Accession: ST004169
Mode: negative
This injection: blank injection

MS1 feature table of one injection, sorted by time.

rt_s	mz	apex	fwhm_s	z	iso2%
100	185.028	1.1e5	67	-	-
102	303.026	1.7e5	51	-	-
102	262.047	1.3e5	25	-	-
104	301.022	1.6e5	8	-	-
104	243.024	1.6e5	58	-	-
104	172.956	1.5e5	10	-	-
104	270.026	1.2e5	67	-	-
105	205.158	1.6e5	16	-	-
105	249.999	1.4e5	28	-	-
105	291.026	1.3e5	30	-	-
105	141.054	1.0e5	22	-	-
108	172.014	1.6e5	59	-	-
108	82.028	1.3e5	63	-	-
108	215.020	1.3e5	45	-	-
108	227.091	1.1e5	36	-	-
108	116.927	8.6e4	20	-	-
109	101.006	1.7e5	100	-	-
109	239.139	1.3e5	20	-	-
109	105.018	1.3e5	20	-	-
109	186.112	1.2e5	108	-	-
109	112.022	9.5e4	18	-	-
109	342.048	7.3e4	22	-	-
112	256.036	1.6e5	63	-	-
112	241.107	1.6e5	61	-	-
112	243.122	1.5e5	37	-	-
112	195.138	1.3e5	27	-	-
112	192.030	1.3e5	12	-	-
112	293.053	1.2e5	39	-	-
112	264.034	1.2e5	24	-	-
112	368.035	1.2e5	16	-	-
112	157.964	1.1e5	10	-	-
113	257.102	1.4e5	41	-	-
113	149.983	9.6e4	20	-	-
116	149.059	1.4e5	55	-	-
118	183.101	1.8e5	22	-	-
118	125.059	1.5e5	23	-	-
118	197.080	1.2e5	14	-	-
118	286.047	1.1e5	20	-	-
118	220.036	1.1e5	32	-	-
118	317.053	8.8e4	28	-	-
120	159.101	1.7e5	53	-	-
120	213.075	1.2e5	57	-	-
120	266.031	1.1e5	42	-	-
120	162.029	9.8e4	24	-	-
122	327.037	1.4e5	47	-	-
124	140.070	1.3e5	22	-	-
125	139.005	1.8e5	114	-	-
125	210.041	1.5e5	10	-	-
125	210.025	1.0e5	27	-	-
125	139.050	8.3e4	13	-	-
127	377.140	1.4e5	24	-	-
127	204.017	1.2e5	53	-	-
127	115.050	9.8e4	18	-	-
129	250.036	1.3e5	11	-	-
129	278.042	1.2e5	13	-	-
131	170.081	1.6e5	43	-	-
131	388.032	1.4e5	26	-	-
131	128.070	1.1e5	29	-	-
131	324.046	8.4e4	8	-	-
133	269.042	1.5e5	39	-	-
133	205.007	1.4e5	33	-	-
133	289.010	9.6e4	27	-	-
133	111.007	9.3e4	14	-	-
135	79.955	1.3e5	58	-	-
135	232.046	1.3e5	18	-	-
135	123.055	1.2e5	39	-	-
135	255.026	1.2e5	22	-	-
135	306.036	1.1e5	16	-	-
135	226.985	9.8e4	18	-	-
137	93.000	1.4e5	25	-	-
137	216.999	1.2e5	28	-	-
139	257.138	1.2e5	36	-	-
139	193.122	8.3e4	8	-	-
139	302.042	8.3e4	23	-	-
141	144.974	1.5e5	21	-	-
141	157.964	1.3e5	22	-	-
141	173.993	1.1e5	45	-	-
141	242.030	1.1e5	14	-	-
141	192.004	1.0e5	25	-	-
141	96.976	9.3e4	20	-	-
141	208.044	8.9e4	24	-	-
141	211.025	8.9e4	13	-	-
143	112.014	1.0e5	12	-	-
145	164.002	1.5e5	37	-	-
145	169.909	1.4e5	14	-	-
145	153.090	1.2e5	43	-	-
145	131.011	1.1e5	35	-	-
147	388.032	1.8e5	23	-	-
147	151.050	1.4e5	43	-	-
147	130.057	1.3e5	23	-	-
147	140.070	1.3e5	13	-	-
147	325.183	1.2e5	32	-	-
147	174.016	9.3e4	11	-	-
149	72.008	1.5e5	33	-	-
149	248.032	1.4e5	24	-	-
149	293.053	1.3e5	25	-	-
149	180.522	1.2e5	32	-	-
149	235.120	1.0e5	8	-	-
149	149.943	8.3e4	15	-	-
151	181.027	1.7e5	19	-	-
151	120.019	1.6e5	80	-	-
151	338.053	1.3e5	25	-	-
151	167.008	1.2e5	55	-	-
151	393.059	9.3e4	31	-	-
151	227.091	8.7e4	27	-	-
153	91.030	1.5e5	154	-	-
153	153.029	1.3e5	51	-	-
153	303.037	1.0e5	51	-	-
153	216.015	9.6e4	43	-	-
154	185.028	1.1e5	17	-	-
154	189.023	1.1e5	51	-	-
154	239.139	1.1e5	11	-	-
156	273.088	1.4e5	61	-	-
156	347.046	1.4e5	37	-	-
156	238.107	1.4e5	37	-	-
156	83.012	1.1e5	35	-	-
156	258.004	1.0e5	18	-	-
156	211.008	9.9e4	29	-	-
156	177.012	9.1e4	16	-	-
159	122.031	1.7e5	190	-	-
159	212.010	1.5e5	101	-	-
159	142.014	1.3e5	10	-	-
159	175.512	1.1e5	14	-	-
161	278.042	1.2e5	37	-	-
161	139.050	1.2e5	27	-	-
161	213.112	1.0e5	16	-	-
161	257.138	9.8e4	28	-	-
161	99.007	8.7e4	14	-	-
163	293.053	1.4e5	24	-	-
163	157.964	1.4e5	14	-	-
163	172.956	1.3e5	18	-	-
163	218.023	1.2e5	57	-	-
163	149.059	9.4e4	18	-	-
163	152.011	9.2e4	20	-	-
163	259.009	8.5e4	14	-	-
163	228.204	7.8e4	16	-	-
165	181.026	1.8e5	28	-	-
165	195.138	1.2e5	34	-	-
165	249.999	1.2e5	40	-	-
165	250.144	1.1e5	22	-	-
167	79.955	1.4e5	41	-	-
167	274.021	1.3e5	69	-	-
167	220.036	1.1e5	39	-	-
167	197.080	1.1e5	42	-	-
167	204.015	1.0e5	22	-	-
167	242.031	1.0e5	12	-	-
167	293.032	8.7e4	24	-	-
169	311.042	1.7e5	65	-	-
169	368.035	1.2e5	37	-	-
169	271.227	1.1e5	20	-	-
169	406.042	1.0e5	16	-	-
171	217.107	1.8e5	183	-	-
171	156.065	1.4e5	367	-	-
171	260.042	1.2e5	71	-	-
171	112.014	1.1e5	20	-	-
171	169.998	1.0e5	11	-	-
171	227.128	9.4e4	23	-	-
171	117.067	8.3e4	14	-	-
173	193.025	1.4e5	71	-	-
173	265.147	1.4e5	37	-	-
173	296.258	1.3e5	19	-	-
174	170.995	1.3e5	15	-	-
174	239.139	1.1e5	13	-	-
176	270.026	1.5e5	53	-	-
176	80.010	1.4e5	27	-	-
176	327.037	1.3e5	26	-	-
176	293.042	1.1e5	32	-	-
176	149.009	1.1e5	11	-	-
176	231.026	9.4e4	17	-	-
176	144.974	7.9e4	10	-	-
178	136.019	1.8e5	40	-	-
178	325.183	1.3e5	20	-	-
178	149.943	8.5e4	13	-	-
178	210.025	7.6e4	15	-	-
180	368.054	1.7e5	106	-	-
180	96.976	1.1e5	14	-	-
182	164.016	1.7e5	59	-	-
182	91.049	1.2e5	53	-	-
182	215.020	1.2e5	49	-	-
182	268.010	1.0e5	41	-	-
182	149.976	9.7e4	14	-	-
184	143.008	1.5e5	94	-	-
184	285.270	1.1e5	24	-	-
186	255.123	1.1e5	49	-	-
186	199.036	9.2e4	34	-	-
188	146.017	1.7e5	100	-	-
188	407.264	1.5e5	20	-	-
188	172.014	1.3e5	108	-	-
188	139.974	1.3e5	18	-	-
188	125.023	8.3e4	20	-	-
190	181.027	1.7e5	27	-	-
190	227.091	1.6e5	13	-	-
190	368.035	1.2e5	26	-	-
190	185.028	1.2e5	24	-	-
190	133.064	9.6e4	14	-	-
190	238.046	9.1e4	24	-	-
190	229.107	8.6e4	25	-	-
192	357.047	1.4e5	24	-	-
192	297.026	1.2e5	22	-	-
194	208.044	1.0e5	24	-	-
194	242.175	1.0e5	13	-	-
194	258.005	8.6e4	25	-	-
196	242.031	1.2e5	30	-	-
196	138.940	1.2e5	86	-	-
196	296.042	8.9e4	20	-	-
198	102.063	1.5e5	90	-	-
198	72.008	1.5e5	47	-	-
198	139.050	1.4e5	24	-	-
198	239.139	1.3e5	24	-	-
198	152.070	1.1e5	53	-	-
200	137.509	1.8e5	103	-	-
200	248.079	1.8e5	17	-	-
200	144.109	1.5e5	74	-	-
200	115.050	1.1e5	9	-	-
200	117.067	8.0e4	15	-	-
202	153.019	1.6e5	149	-	-
202	189.023	1.3e5	43	-	-
202	211.036	1.1e5	37	-	-
202	295.020	1.1e5	17	-	-
202	311.042	9.8e4	20	-	-
204	103.997	1.3e5	25	-	-
204	160.060	1.1e5	22	-	-
204	124.960	1.0e5	65	-	-
206	266.042	1.4e5	84	-	-
206	255.026	1.1e5	51	-	-
206	213.076	1.1e5	16	-	-
206	174.980	1.0e5	31	-	-
206	257.021	9.9e4	16	-	-
206	312.026	9.5e4	19	-	-
206	150.005	7.6e4	16	-	-
208	256.036	1.7e5	85	-	-
208	148.009	1.7e5	12	-	-
208	173.993	1.6e5	35	-	-
208	278.042	1.5e5	47	-	-
208	175.512	1.3e5	22	-	-
208	277.994	1.1e5	30	-	-
208	150.042	1.1e5	49	-	-
208	296.031	1.1e5	55	-	-
208	125.013	9.4e4	18	-	-
208	88.004	8.6e4	28	-	-
208	123.001	8.5e4	40	-	-
210	213.988	1.6e5	141	-	-
210	297.242	1.6e5	49	-	-
210	208.038	1.4e5	38	-	-
210	297.027	1.4e5	12	-	-
210	220.036	1.3e5	23	-	-
210	260.042	1.2e5	35	-	-
210	139.075	8.5e4	14	-	-
212	238.107	1.5e5	59	-	-
212	235.009	1.4e5	14	-	-
212	210.041	1.1e5	20	-	-
212	331.031	9.7e4	92	-	-
214	225.024	1.6e5	155	-	-
214	170.995	1.2e5	20	-	-
214	142.014	1.2e5	22	-	-
214	204.988	9.7e4	24	-	-
216	253.011	1.8e5	51	-	-
216	159.001	1.7e5	123	-	-
216	274.021	1.6e5	130	-	-
216	213.148	1.4e5	82	-	-
216	162.996	1.2e5	18	-	-
216	153.029	1.2e5	29	-	-
216	125.036	9.3e4	12	-	-
218	123.018	1.7e5	235	-	-
218	139.013	1.6e5	267	-	-
218	273.088	1.4e5	176	-	-
218	251.050	1.2e5	10	-	-
218	140.034	1.1e5	13	-	-
221	211.025	1.3e5	23	-	-
221	395.046	1.2e5	34	-	-
221	266.031	1.0e5	9	-	-
221	151.050	9.9e4	15	-	-
221	241.107	9.7e4	32	-	-
221	149.059	9.6e4	19	-	-
221	213.112	8.7e4	16	-	-
223	347.046	1.6e5	28	-	-
223	82.028	1.4e5	102	-	-
223	144.974	1.3e5	13	-	-
223	276.015	1.1e5	22	-	-
225	183.101	1.4e5	100	-	-
225	143.008	1.4e5	20	-	-
225	325.183	1.3e5	83	-	-
225	303.037	1.1e5	45	-	-
225	124.960	1.1e5	82	-	-
225	117.067	1.0e5	26	-	-
225	149.944	1.0e5	53	-	-
225	195.138	9.6e4	31	-	-
227	164.016	1.8e5	53	-	-
227	141.937	1.5e5	59	-	-
227	327.037	1.3e5	49	-	-
227	161.017	1.2e5	14	-	-
227	93.000	1.2e5	18	-	-
229	99.044	1.6e5	120	-	-
229	150.029	1.6e5	182	-	-
229	157.964	1.2e5	71	-	-
229	337.021	1.2e5	25	-	-
229	316.021	8.8e4	28	-	-
231	311.042	1.3e5	81	-	-
231	258.005	1.3e5	26	-	-
231	406.042	7.6e4	14	-	-
233	275.031	1.2e5	41	-	-
235	227.091	1.7e5	32	-	-
235	185.028	1.3e5	80	-	-
235	199.036	1.1e5	10	-	-
235	250.035	1.0e5	18	-	-
235	153.012	8.4e4	16	-	-
235	124.982	8.2e4	14	-	-
235	251.050	7.7e4	12	-	-
237	303.026	1.8e5	116	-	-
237	132.937	1.4e5	26	-	-
237	159.101	1.3e5	16	-	-
237	125.005	1.2e5	32	-	-
237	255.225	1.2e5	24	-	-
237	186.996	1.0e5	73	-	-
237	192.004	9.6e4	14	-	-
237	71.012	8.9e4	16	-	-
239	251.024	1.3e5	73	-	-
239	160.507	7.6e4	11	-	-
241	167.008	1.4e5	54	-	-
241	294.178	1.0e5	23	-	-
241	90.008	8.5e4	13	-	-
243	173.044	8.3e4	18	-	-
243	95.024	8.2e4	11	-	-
245	77.013	1.8e5	259	-	-
245	210.051	9.6e4	14	-	-
245	289.011	9.3e4	29	-	-
247	227.031	1.7e5	71	-	-
247	297.242	1.6e5	125	-	-
247	128.070	1.2e5	18	-	-
247	138.942	9.5e4	17	-	-
247	123.001	9.3e4	7	-	-
249	170.081	1.3e5	73	-	-
249	218.023	1.2e5	32	-	-
249	184.960	1.1e5	16	-	-
249	205.007	1.0e5	45	-	-
249	257.138	1.0e5	55	-	-
249	125.036	7.9e4	20	-	-
250	238.107	1.5e5	30	-	-
250	211.036	1.3e5	28	-	-
250	268.010	8.9e4	18	-	-
250	238.046	8.1e4	14	-	-
253	206.046	1.8e5	72	-	-
253	177.012	1.7e5	23	-	-
253	253.216	1.5e5	139	-	-
253	239.139	1.2e5	34	-	-
253	270.026	1.2e5	39	-	-
253	293.053	1.1e5	96	-	-
253	124.050	8.0e4	23	-	-
257	181.027	1.8e5	59	-	-
257	280.235	1.2e5	40	-	-
257	104.034	1.1e5	29	-	-
257	242.031	1.1e5	26	-	-
257	312.026	1.1e5	27	-	-
257	213.075	1.1e5	51	-	-
257	204.023	9.3e4	14	-	-
257	177.040	8.3e4	19	-	-
259	390.048	1.4e5	100	-	-
259	138.939	1.1e5	61	-	-
259	189.023	1.1e5	110	-	-
259	251.050	1.1e5	14	-	-
261	174.980	1.3e5	31	-	-
263	250.036	1.3e5	8	-	-
263	143.934	1.2e5	14	-	-
263	395.026	9.5e4	36	-	-
263	98.965	9.4e4	15	-	-
263	365.064	7.1e4	16	-	-
265	269.042	1.7e5	243	-	-
265	368.054	1.4e5	35	-	-
265	377.140	1.1e5	22	-	-
265	137.509	1.1e5	43	-	-
267	149.009	1.3e5	91	-	-
267	271.227	9.4e4	25	-	-
267	228.204	9.2e4	11	-	-
268	242.175	1.8e5	45	-	-
268	266.042	1.4e5	124	-	-
268	352.040	1.4e5	104	-	-
268	255.123	1.2e5	43	-	-
268	241.107	1.1e5	26	-	-
268	131.011	9.5e4	15	-	-
268	172.097	9.1e4	37	-	-
268	142.014	8.3e4	16	-	-
270	72.008	1.5e5	122	-	-
270	90.008	1.5e5	19	-	-
270	235.120	1.2e5	31	-	-
270	237.004	1.2e5	15	-	-
272	130.058	1.0e5	26	-	-
272	160.507	9.6e4	27	-	-
272	125.059	7.8e4	14	-	-
272	177.040	7.0e4	16	-	-
274	251.024	1.2e5	217	-	-
274	163.060	1.1e5	25	-	-
274	253.085	9.9e4	14	-	-
274	409.053	9.8e4	41	-	-
274	218.023	9.4e4	108	-	-
274	316.021	8.6e4	17	-	-
276	204.015	1.4e5	38	-	-
276	150.029	1.4e5	63	-	-
276	123.055	1.3e5	126	-	-
276	151.050	1.3e5	82	-	-
278	184.960	8.9e4	20	-	-
